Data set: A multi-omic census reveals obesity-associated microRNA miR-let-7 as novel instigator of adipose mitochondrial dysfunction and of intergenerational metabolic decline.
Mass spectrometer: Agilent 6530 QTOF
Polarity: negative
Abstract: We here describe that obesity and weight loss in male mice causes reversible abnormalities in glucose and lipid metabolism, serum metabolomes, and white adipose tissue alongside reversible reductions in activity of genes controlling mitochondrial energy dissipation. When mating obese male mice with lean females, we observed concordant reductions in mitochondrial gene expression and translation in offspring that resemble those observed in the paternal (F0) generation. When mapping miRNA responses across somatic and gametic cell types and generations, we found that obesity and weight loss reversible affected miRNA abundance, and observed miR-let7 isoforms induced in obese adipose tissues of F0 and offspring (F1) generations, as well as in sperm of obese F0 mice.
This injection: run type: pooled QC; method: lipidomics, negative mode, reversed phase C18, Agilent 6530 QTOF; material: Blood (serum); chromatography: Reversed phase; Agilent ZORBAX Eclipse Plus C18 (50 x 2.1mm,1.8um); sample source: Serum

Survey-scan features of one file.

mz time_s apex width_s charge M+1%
422.131 548 1.5e3 23 - -
202.033 548 8.2e2 3 - -
403.002 548 1.1e3 1 - -
365.030 548 9.6e2 4 - -
159.077 548 9.3e2 2 - -
358.997 548 1.2e3 8 - -
440.997 548 1.0e3 7 - -
340.124 548 8.8e2 4 - -
613.004 548 1.0e3 11 - -
1176.780 548 8.7e2 18 - -
269.087 549 9.0e2 4 - -
113.989 549 1.2e3 11 - -
983.005 549 1.0e3 26 - -
520.905 549 8.9e2 3 - -
233.028 549 8.8e2 4 - -
113.102 549 8.6e2 4 - -
792.861 549 8.2e2 3 - -
279.235 549 9.6e2 2 - -
283.031 550 1.5e3 41 - -
305.163 550 1.1e3 4 - -
253.030 550 8.3e2 3 - -
374.994 550 1.6e3 34 - -
422.134 550 1.2e3 1 - -
113.072 550 1.4e3 3 - -
309.175 550 1.1e3 2 - -
59.098 550 1.1e3 3 - -
337.231 550 8.4e2 4 - -
297.082 550 9.0e2 11 - -
447.035 551 9.0e2 3 - -
321.004 551 1.1e3 2 - -
341.112 551 1.1e3 10 - -
335.036 551 1.0e3 3 - -
567.009 551 9.7e2 18 - -
520.966 551 8.2e2 13 - -
253.217 551 1.6e3 14 - -
269.092 551 1.0e3 3 - -
613.001 552 1.2e3 11 - -
174.002 552 9.4e2 6 - -
552.035 552 8.9e2 14 - -
240.099 552 8.7e2 6 - -
482.150 552 9.1e2 41 - -
113.101 552 9.1e2 4 - -
752.711 553 1.3e3 8 1 68
403.005 553 1.0e3 6 - -
253.033 553 8.7e2 6 - -
309.177 553 8.6e2 1 - -
217.121 553 1.4e3 2 - -
221.000 553 1.0e3 10 - -
160.976 553 1.2e3 24 - -
269.089 554 1.1e3 9 - -
523.003 554 8.4e2 14 - -
695.004 554 1.0e3 21 - -
225.015 554 8.2e2 4 - -
359.000 554 1.1e3 6 - -
159.077 555 9.2e2 2 - -
253.029 555 8.7e2 3 - -
219.006 555 9.8e2 9 - -
447.035 555 8.5e2 2 - -
59.098 555 1.2e3 6 - -
440.999 555 8.2e2 4 - -
277.182 555 9.6e2 5 - -
353.204 556 8.5e2 10 - -
722.699 556 1.3e3 8 1 41
449.001 556 1.2e3 13 - -
422.130 556 1.8e3 12 - -
285.184 556 1.1e3 1 - -
808.733 556 9.0e2 4 - -
783.725 556 8.4e2 7 - -
456.998 557 1.5e3 3 - -
113.072 557 1.4e3 6 - -
321.000 557 1.3e3 6 - -
358.995 557 1.5e3 3 - -
1034.330 557 1.1e3 4 - -
485.008 557 9.4e2 12 - -
159.077 557 9.1e2 2 - -
223.140 557 1.4e3 2 - -
179.058 557 9.1e2 7 - -
197.049 558 1.3e3 51 - -
309.173 558 1.2e3 19 - -
311.168 558 8.9e2 14 - -
440.995 558 8.2e2 4 - -
382.013 558 1.4e3 61 - -
669.005 558 1.1e3 53 - -
365.030 558 8.6e2 6 - -
118.970 558 1.2e3 22 - -
283.266 559 1.6e3 2 - -
782.723 559 1.3e3 9 - -
224.027 559 1.9e3 2 - -
217.122 559 1.4e3 5 - -
277.187 559 8.7e2 2 - -
341.110 559 9.2e2 6 - -
253.029 559 8.9e2 3 - -
567.011 559 8.7e2 9 - -
511.349 559 8.5e2 26 - -
403.005 559 1.2e3 14 - -
256.236 559 1.2e3 40 - -
98.940 559 9.0e2 5 - -
219.008 559 8.6e2 4 - -
240.979 560 1.0e3 13 - -
983.003 560 9.4e2 10 - -
335.034 560 1.1e3 7 - -
421.155 560 1.0e3 14 - -
291.199 560 9.6e2 4 - -
341.109 560 9.7e2 1 - -
282.253 560 9.5e2 1 - -
101.004 561 1.4e3 4 - -
444.980 561 1.3e3 3 - -
321.001 561 1.4e3 6 - -
447.031 561 1.1e3 4 - -
612.999 561 1.1e3 2 - -
447.037 561 9.3e2 4 - -
567.005 561 8.5e2 1 - -
101.000 562 1.4e3 12 - -
269.091 562 8.3e2 2 - -
335.034 562 9.8e2 7 - -
269.086 563 1.1e3 1 - -
449.004 563 1.0e3 3 - -
441.000 563 9.1e2 12 - -
300.010 563 1.6e3 28 - -
280.981 563 1.2e3 3 - -
531.469 563 9.3e2 2 - -
223.141 563 1.5e3 4 - -
613.005 563 1.1e3 8 - -
489.286 563 8.8e2 12 - -
59.097 564 1.2e3 3 - -
291.199 564 1.1e3 13 - -
277.184 564 9.1e2 12 - -
225.009 564 8.3e2 2 - -
248.961 564 1.8e3 55 - -
358.995 564 1.3e3 1 - -
220.999 564 1.0e3 8 - -
341.110 565 1.1e3 5 - -
197.962 565 1.0e3 5 - -
121.032 565 8.9e2 4 - -
438.966 565 8.3e2 3 - -
305.215 565 1.4e3 16 - -
98.939 565 8.5e2 4 - -
1176.777 565 8.8e2 13 - -
365.030 566 1.1e3 8 - -
269.088 566 9.0e2 2 - -
253.033 566 9.9e2 8 - -
283.031 566 1.5e3 2 - -
160.977 566 1.0e3 3 - -
293.177 566 1.9e3 75 - -
219.006 567 1.0e3 8 - -
253.216 567 1.6e3 13 - -
766.727 567 1.4e3 7 1 63
531.469 567 9.0e2 26 - -
523.003 568 9.1e2 4 - -
279.230 568 1.1e3 3 - -
253.034 568 1.0e3 2 - -
101.001 568 1.5e3 3 - -
983.003 568 8.4e2 8 - -
179.056 569 8.6e2 9 - -
531.001 569 1.1e3 21 - -
160.975 569 1.1e3 11 - -
121.032 569 9.2e2 12 - -
546.018 569 1.0e3 47 - -
353.203 569 8.3e2 8 - -
202.030 570 1.1e3 1 - -
499.034 570 9.2e2 11 - -
138.020 570 8.8e2 12 - -
403.002 570 1.2e3 2 - -
159.078 570 1.0e3 2 - -
203.028 570 8.7e2 4 - -
253.030 570 8.5e2 2 - -
155.001 570 1.6e3 7 - -
449.000 570 1.2e3 10 - -
59.098 570 1.1e3 2 - -
447.028 570 9.9e2 9 - -
223.184 570 8.9e2 2 - -
113.988 570 8.7e2 3 - -
383.172 570 8.7e2 22 - -
362.980 571 1.6e3 3 - -
305.165 571 1.1e3 2 - -
752.711 571 9.0e2 6 - -
321.006 571 9.0e2 2 - -
796.737 571 8.5e2 8 1 63
223.141 571 1.5e3 7 - -
441.000 571 1.0e3 4 - -
454.118 572 1.0e3 17 - -
526.987 572 1.0e3 4 - -
253.219 572 1.4e3 2 - -
253.035 572 9.6e2 2 - -
366.996 573 9.2e2 6 - -
374.995 573 1.5e3 9 - -
217.123 573 1.4e3 16 - -
376.099 573 9.3e2 5 - -
179.060 573 8.4e2 3 - -
269.091 573 1.2e3 5 - -
174.002 573 9.6e2 9 - -
305.166 574 1.1e3 4 - -
523.006 574 9.1e2 6 - -
288.016 574 8.5e2 2 - -
376.105 574 8.4e2 2 - -
285.182 574 1.4e3 18 - -
220.998 574 1.1e3 9 - -
297.082 574 8.8e2 9 - -
293.177 574 1.6e3 2 - -
526.991 574 1.1e3 2 - -
